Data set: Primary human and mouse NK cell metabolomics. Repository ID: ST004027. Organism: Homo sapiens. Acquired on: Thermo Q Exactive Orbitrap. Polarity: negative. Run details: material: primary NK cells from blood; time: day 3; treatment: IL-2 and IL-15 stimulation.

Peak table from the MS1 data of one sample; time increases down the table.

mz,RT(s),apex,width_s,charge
419.174,250,1.3e4,23,-
223.107,250,1.3e4,89,-
236.123,250,1.1e4,99,-
346.117,254,8.2e4,24,-
324.073,254,8.1e4,24,-
293.050,254,8.0e4,17,-
258.919,254,7.6e4,158,-
192.988,254,7.4e4,20,-
196.063,254,7.3e4,63,-
197.004,254,5.2e4,20,-
136.026,254,4.3e4,24,-
315.094,254,4.2e4,20,-
346.054,254,3.6e4,23,-
224.089,254,3.3e4,46,-
194.985,254,2.8e4,20,-
206.004,254,2.7e4,13,-
350.096,254,2.4e4,30,-
148.050,254,2.2e4,118,-
214.970,254,1.9e4,13,-
172.985,254,1.9e4,13,-
232.117,254,1.8e4,34,-
207.076,254,1.6e4,20,-
327.117,254,1.5e4,13,-
220.007,254,1.5e4,13,-
274.128,254,1.5e4,20,-
241.107,254,1.4e4,60,-
260.916,254,1.3e4,37,-
154.049,254,1.2e4,142,-
171.006,257,3.9e4,24,-
134.022,257,3.1e4,17,-
503.225,257,2.7e4,34,-
244.117,257,2.4e4,47,-
214.107,257,2.3e4,30,-
259.919,257,1.7e4,139,-
227.055,257,1.6e4,47,-
229.997,257,1.4e4,122,-
342.132,257,1.3e4,89,-
190.085,257,1.0e4,34,-
253.143,257,1.0e4,37,-
269.053,257,1.0e4,20,-
404.075,257,1.0e4,13,-
306.074,257,9.7e3,70,-
246.056,260,1.3e5,50,1
208.933,260,1.1e5,43,-
172.956,260,1.1e5,162,-
232.923,260,9.6e4,47,-
188.044,260,8.0e4,30,-
160.060,260,6.0e4,63,-
288.106,260,5.4e4,17,-
178.016,260,3.7e4,47,-
130.095,260,2.4e4,13,-
92.024,260,2.2e4,50,-
328.166,260,1.9e4,47,-
243.026,260,1.8e4,23,-
328.115,260,1.8e4,24,-
288.907,260,1.7e4,34,-
201.086,260,1.7e4,33,-
130.100,260,1.5e4,20,-
89.028,260,1.5e4,30,-
207.137,260,1.3e4,220,-
188.055,260,1.3e4,83,-
225.075,260,1.3e4,132,-
209.932,260,1.2e4,13,-
137.985,260,1.1e4,49,-
192.910,260,9.4e3,37,-
286.054,263,2.0e5,20,-
130.078,263,4.7e4,27,-
283.162,263,4.7e4,23,-
210.930,263,4.7e4,37,-
286.910,263,4.0e4,37,-
136.890,263,3.1e4,53,-
130.069,263,2.5e4,27,-
130.075,263,2.2e4,30,-
233.923,263,1.5e4,37,-
190.041,263,1.5e4,17,-
406.899,263,1.4e4,23,-
418.183,263,1.4e4,102,-
262.143,263,1.3e4,138,-
330.018,263,1.1e4,13,-
199.071,267,1.8e5,50,1
170.831,267,5.2e4,33,-
208.081,267,3.8e4,23,-
168.834,267,3.3e4,37,-
308.036,267,2.9e4,20,-
443.162,267,2.9e4,17,-
288.984,267,2.2e4,43,-
264.072,267,2.1e4,20,-
281.149,267,1.4e4,256,-
325.154,267,1.2e4,92,-
185.091,270,2.1e5,13,-
130.080,270,1.7e5,23,-
187.989,270,8.2e4,33,-
89.025,270,6.9e4,47,-
158.081,270,4.7e4,43,-
116.034,270,4.1e4,73,-
130.102,270,2.7e4,26,-
172.828,270,2.3e4,33,-
121.050,270,2.0e4,69,-
337.016,270,1.7e4,43,-
177.090,270,1.6e4,220,-
397.079,270,1.4e4,46,-
209.971,270,1.2e4,37,-
528.163,270,1.2e4,26,-
89.032,270,1.1e4,23,-
254.102,270,1.1e4,93,-
199.036,273,5.7e4,30,-
207.974,273,3.7e4,33,-
197.066,273,2.9e4,30,-
192.996,273,2.6e4,33,-
307.165,273,1.8e4,175,-
190.049,273,1.5e4,16,-
194.117,273,1.4e4,96,-
174.827,273,1.4e4,20,-
181.085,273,1.2e4,63,-
281.110,277,1.6e5,30,1
130.091,277,1.6e5,33,-
131.083,277,9.0e4,40,-
89.026,277,8.4e4,50,-
270.974,277,7.7e4,43,-
132.055,277,7.0e4,56,-
199.047,277,4.7e4,13,-
89.026,277,3.8e4,47,-
303.092,277,3.6e4,27,-
163.070,277,3.5e4,20,-
134.034,277,3.3e4,30,-
105.044,277,3.3e4,79,-
409.943,277,3.2e4,36,-
118.039,277,3.2e4,46,-
318.080,277,2.7e4,33,-
115.019,277,2.6e4,23,-
150.065,277,2.3e4,95,-
281.098,277,2.2e4,26,-
184.096,277,2.1e4,23,-
269.977,277,1.9e4,40,-
133.050,277,1.8e4,43,-
302.999,277,1.8e4,27,-
124.050,277,1.8e4,50,-
295.972,277,1.7e4,33,-
156.101,277,1.6e4,43,-
188.076,277,1.6e4,33,-
85.003,277,1.6e4,239,-
144.055,277,1.5e4,43,-
95.023,277,1.5e4,50,-
121.039,277,1.4e4,27,-
208.006,277,1.4e4,30,-
135.054,277,1.3e4,23,-
164.033,277,8.8e3,26,-
292.113,280,8.6e4,20,-
339.058,280,6.9e4,37,-
320.121,280,4.4e4,37,-
199.008,280,2.9e4,33,-
182.047,280,2.6e4,20,-
349.977,280,2.2e4,40,-
461.157,280,2.2e4,106,-
212.016,280,2.0e4,33,-
371.032,280,1.6e4,23,-
171.076,280,1.6e4,20,-
122.023,280,1.4e4,85,-
248.972,280,1.2e4,233,-
130.107,280,1.1e4,33,-
333.051,280,1.1e4,23,-
468.100,283,4.6e4,30,-
210.037,283,3.3e4,39,-
205.982,283,2.2e4,33,-
441.221,283,1.9e4,33,-
239.001,283,1.8e4,33,-
125.898,283,1.8e4,92,-
161.007,283,1.7e4,26,-
156.011,283,1.6e4,191,-
521.071,283,1.6e4,39,-
130.096,283,1.6e4,26,-
338.995,283,1.3e4,30,-
141.054,283,1.2e4,107,-
163.038,283,1.2e4,66,-
301.999,287,1.7e5,36,-
267.072,287,1.3e5,23,1
323.022,287,8.4e4,33,-
255.980,287,6.8e4,36,-
156.962,287,3.7e4,20,-
128.017,287,2.8e4,40,-
246.004,287,2.4e4,30,-
490.082,287,2.2e4,23,-
379.051,287,2.1e4,33,-
363.014,287,2.1e4,36,-
335.960,287,1.7e4,33,-
619.124,287,1.4e4,17,-
418.096,287,1.1e4,17,-
97.039,287,1.1e4,13,-
421.124,287,1.1e4,13,-
219.076,290,1.5e5,40,1
130.091,290,1.2e5,33,-
360.139,290,7.6e4,17,-
299.066,290,7.1e4,16,-
123.054,290,6.1e4,26,-
157.075,290,5.2e4,50,-
165.989,290,5.0e4,49,-
79.955,290,4.6e4,23,-
370.100,290,4.6e4,23,-
130.093,290,4.1e4,40,-
130.093,290,2.7e4,13,-
